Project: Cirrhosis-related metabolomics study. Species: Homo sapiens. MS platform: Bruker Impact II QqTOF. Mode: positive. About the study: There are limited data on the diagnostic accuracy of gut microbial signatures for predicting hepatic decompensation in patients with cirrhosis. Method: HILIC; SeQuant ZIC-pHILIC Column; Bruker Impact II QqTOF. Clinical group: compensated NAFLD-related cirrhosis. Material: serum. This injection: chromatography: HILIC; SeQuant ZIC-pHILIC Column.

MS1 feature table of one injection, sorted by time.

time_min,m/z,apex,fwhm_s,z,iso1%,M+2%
9.73,88.044,7.5e2,14,-,-,-
9.73,263.069,5.4e2,9,-,-,-
9.78,75.030,1.2e3,14,-,-,-
9.83,149.032,1.7e3,12,-,-,-
9.83,109.033,1.4e3,12,-,-,-
9.83,151.081,1.4e3,9,-,-,-
9.83,152.042,1.2e3,9,-,-,-
9.83,174.081,8.8e2,12,-,-,-
9.83,99.048,8.7e2,18,-,-,-
9.83,761.599,7.9e2,20,-,-,-
9.83,733.344,7.8e2,15,-,-,-
9.83,999.897,6.1e2,17,3,222,-
9.88,97.032,2.3e3,15,-,-,-
9.88,786.605,1.0e3,22,-,-,-
9.88,300.285,9.2e2,41,-,-,-
9.88,117.059,7.3e2,11,-,-,-
9.92,213.117,1.8e3,17,-,-,-
9.92,249.140,1.0e3,9,-,-,-
9.92,703.580,8.7e2,49,-,-,-
9.92,103.043,8.5e2,12,-,-,-
9.97,300.135,2.0e3,8,-,-,-
9.97,141.045,9.5e2,30,-,-,-
9.98,113.112,1.7e3,21,-,-,-
9.98,787.609,5.7e2,17,-,-,-
10.02,259.100,8.5e2,16,-,-,-
10.02,95.064,7.5e2,25,-,-,-
10.02,115.091,4.8e2,8,-,-,-
10.06,190.125,2.2e3,10,-,-,-
10.06,456.231,1.4e3,16,-,-,-
10.06,131.123,1.2e3,12,-,-,-
10.06,164.035,1.2e3,10,-,-,-
10.06,282.127,6.2e2,25,-,-,-
10.06,247.216,6.0e2,22,-,-,-
10.06,393.245,3.9e2,25,-,-,-
10.10,191.097,8.6e2,17,-,-,-
10.10,159.056,7.4e2,13,-,-,-
10.10,188.182,5.6e2,19,-,-,-
10.14,152.038,7.9e2,8,-,-,-
10.14,120.106,6.7e2,10,-,-,-
10.19,155.076,1.7e3,11,-,-,-
10.19,173.086,1.3e3,11,-,-,-
10.19,129.060,4.9e2,15,-,-,-
10.24,123.060,5.8e2,28,-,-,-
10.29,739.576,2.3e3,15,-,-,-
10.29,446.063,2.2e3,18,-,-,-
10.29,554.067,2.0e3,15,-,-,-
10.29,553.068,1.9e3,15,-,-,-
10.29,503.059,1.5e3,15,-,-,-
10.29,147.027,1.4e3,15,-,-,-
10.29,448.059,1.2e3,15,-,-,-
10.29,789.586,1.0e3,15,-,-,-
10.29,818.088,9.5e2,15,-,-,-
10.29,910.751,8.5e2,15,-,-,-
10.29,127.044,8.2e2,15,-,-,-
10.29,764.078,7.7e2,12,-,-,-
10.29,792.078,6.7e2,12,-,-,-
10.33,151.076,2.4e3,9,-,-,-
10.33,796.577,2.2e3,15,1,43,-
10.33,790.583,2.1e3,15,-,-,-
10.33,161.033,2.1e3,12,-,-,-
10.33,741.573,2.1e3,15,1,61,-
10.33,707.084,2.1e3,18,-,-,-
10.33,311.208,1.7e3,15,-,-,-
10.33,338.058,1.7e3,18,-,-,-
10.33,315.238,1.6e3,18,-,-,-
10.33,821.078,1.6e3,15,1,70,66
10.33,819.081,1.5e3,15,-,-,-
10.33,101.027,1.4e3,12,-,-,-
10.33,666.060,1.3e3,15,-,-,-
10.33,873.082,1.3e3,15,1,83,78
10.33,445.064,1.2e3,15,-,-,-
10.33,766.078,1.2e3,12,-,-,-
10.33,447.061,1.2e3,15,-,-,-
10.33,721.063,1.1e3,15,-,-,-
10.33,910.088,1.1e3,15,-,-,-
10.33,124.092,1.0e3,75,-,-,-
10.33,336.060,1.0e3,12,-,-,-
10.33,495.071,9.4e2,15,-,-,-
10.33,876.075,9.3e2,15,-,-,-
10.33,908.092,9.1e2,15,-,-,-
10.33,171.101,8.9e2,45,-,-,-
10.33,132.071,8.3e2,12,-,-,-
10.33,556.062,8.1e2,15,-,-,-
10.33,161.098,7.1e2,30,-,-,-
10.33,912.077,5.7e2,12,-,-,-
10.38,552.070,2.5e3,18,-,-,-
10.38,113.087,2.0e3,14,-,-,-
10.38,148.009,2.0e3,14,-,-,-
10.38,444.065,1.9e3,18,-,-,-
10.38,737.579,1.4e3,15,-,-,-
10.38,654.080,1.3e3,18,-,-,-
10.38,909.417,1.3e3,15,-,-,-
10.38,767.076,1.2e3,15,1,78,-
10.38,872.089,1.2e3,15,-,-,-
10.38,181.043,1.1e3,15,-,-,-
10.38,128.022,1.1e3,14,-,-,-
10.38,340.054,1.0e3,18,-,-,-
10.38,911.420,8.3e2,15,-,-,-
10.38,793.083,7.1e2,12,-,-,-
10.38,579.569,6.0e2,15,-,-,-
10.43,164.097,2.2e3,17,-,-,-
10.43,551.071,1.4e3,15,-,-,-
10.43,555.065,1.1e3,15,-,-,-
10.43,730.082,8.6e2,12,-,-,-
10.49,155.048,1.9e3,14,-,-,-
10.49,70.069,1.4e3,17,-,-,-
10.49,114.060,1.3e3,17,-,-,-
10.49,128.076,4.7e2,14,-,-,-
10.54,85.032,1.7e3,15,-,-,-
10.54,277.154,5.3e2,23,-,-,-
10.57,295.120,1.7e3,8,-,-,-
10.57,162.082,1.6e3,12,-,-,-
10.62,112.091,5.0e2,24,-,-,-
10.62,248.131,2.0e3,15,-,-,-
10.62,332.153,8.1e2,24,-,-,-
10.62,270.155,5.7e2,24,-,-,-
10.62,144.071,4.6e2,24,-,-,-
10.64,171.071,1.1e3,9,-,-,-
10.64,192.030,1.0e3,13,-,-,-
10.64,141.045,6.5e2,21,-,-,-
10.64,296.124,5.4e2,9,-,-,-
10.69,281.148,1.2e3,21,-,-,-
10.69,152.038,7.4e2,19,-,-,-
10.69,278.130,5.4e2,16,-,-,-
10.74,117.118,2.2e3,16,-,-,-
10.74,205.089,1.4e3,13,-,-,-
10.79,263.091,1.1e3,14,-,-,-
10.83,74.027,1.4e3,11,-,-,-
10.83,178.014,9.1e2,16,-,-,-
10.84,218.131,7.3e2,6,-,-,-
10.85,213.054,1.2e3,6,-,-,-
10.85,175.124,4.9e2,11,-,-,-
10.89,86.100,9.5e2,20,-,-,-
10.92,309.134,1.2e3,12,-,-,-
10.92,198.104,2.4e3,12,-,-,-
10.92,176.072,1.1e3,5,-,-,-
10.94,316.145,5.7e2,8,-,-,-
10.94,428.283,5.1e2,10,-,-,-
10.97,159.056,1.4e3,9,-,-,-
10.97,274.095,6.9e2,10,-,-,-
11.00,141.045,8.1e2,20,-,-,-
11.01,367.158,8.3e2,15,-,-,-
11.05,309.137,1.3e3,29,-,-,-
11.06,168.081,5.8e2,7,-,-,-
11.07,367.154,5.6e2,5,-,-,-
11.08,247.216,4.4e2,12,-,-,-
11.08,344.141,1.0e3,14,-,-,-
11.08,282.125,9.6e2,11,-,-,-
11.08,310.137,6.8e2,11,-,-,-
11.08,315.242,3.9e2,6,-,-,-
11.09,98.980,2.1e3,35,-,-,-
11.09,219.060,6.3e2,6,-,-,-
11.09,180.093,5.5e2,3,-,-,-
11.10,203.083,7.4e2,18,-,-,-
11.10,147.081,4.6e2,7,-,-,-
11.12,175.034,1.2e3,22,-,-,-
11.12,428.283,5.5e2,9,-,-,-
11.12,119.095,5.3e2,4,-,-,-
11.15,262.045,1.1e3,8,-,-,-
11.15,217.045,7.8e2,15,-,-,-
11.15,166.092,7.1e2,11,-,-,-
11.15,212.102,1.0e3,9,-,-,-
11.15,201.067,6.2e2,15,-,-,-
11.18,157.023,1.5e3,14,-,-,-
11.20,217.044,9.3e2,26,-,-,-
11.21,125.076,7.3e2,14,-,-,-
11.21,204.130,6.1e2,28,-,-,-
11.22,159.002,9.6e2,19,-,-,-
11.22,287.156,5.7e2,5,-,-,-
11.22,140.007,5.5e2,4,-,-,-
11.22,119.095,4.2e2,3,-,-,-
11.24,177.013,7.9e2,20,-,-,-
11.26,116.991,6.6e2,25,-,-,-
11.28,220.088,8.4e2,33,-,-,-
11.28,83.026,6.7e2,10,-,-,-
11.30,201.068,4.6e2,3,-,-,-
11.33,128.076,4.3e2,7,-,-,-
11.38,140.007,6.0e2,11,-,-,-
11.43,120.070,7.3e2,14,-,-,-
11.43,108.059,4.9e2,9,-,-,-
11.47,496.351,4.8e2,6,-,-,-
11.49,328.147,7.1e2,7,-,-,-
11.49,277.111,6.7e2,7,-,-,-
11.50,171.100,5.4e2,3,-,-,-
11.51,72.084,4.6e2,13,-,-,-
11.59,125.076,5.3e2,10,-,-,-
11.65,171.101,5.2e2,10,-,-,-
11.68,304.168,1.0e3,9,-,-,-
11.68,81.035,5.3e2,3,-,-,-
11.68,217.045,5.1e2,10,-,-,-
11.71,263.094,6.5e2,11,-,-,-
11.90,102.060,5.2e2,7,-,-,-
11.92,129.071,7.6e2,4,-,-,-
11.94,159.002,5.3e2,14,-,-,-
11.99,124.092,5.2e2,11,-,-,-
12.01,86.101,4.7e2,6,-,-,-
12.03,263.021,6.7e2,13,-,-,-
12.07,158.087,5.8e2,11,-,-,-
12.07,228.201,5.7e2,11,-,-,-
12.07,311.207,5.0e2,15,-,-,-
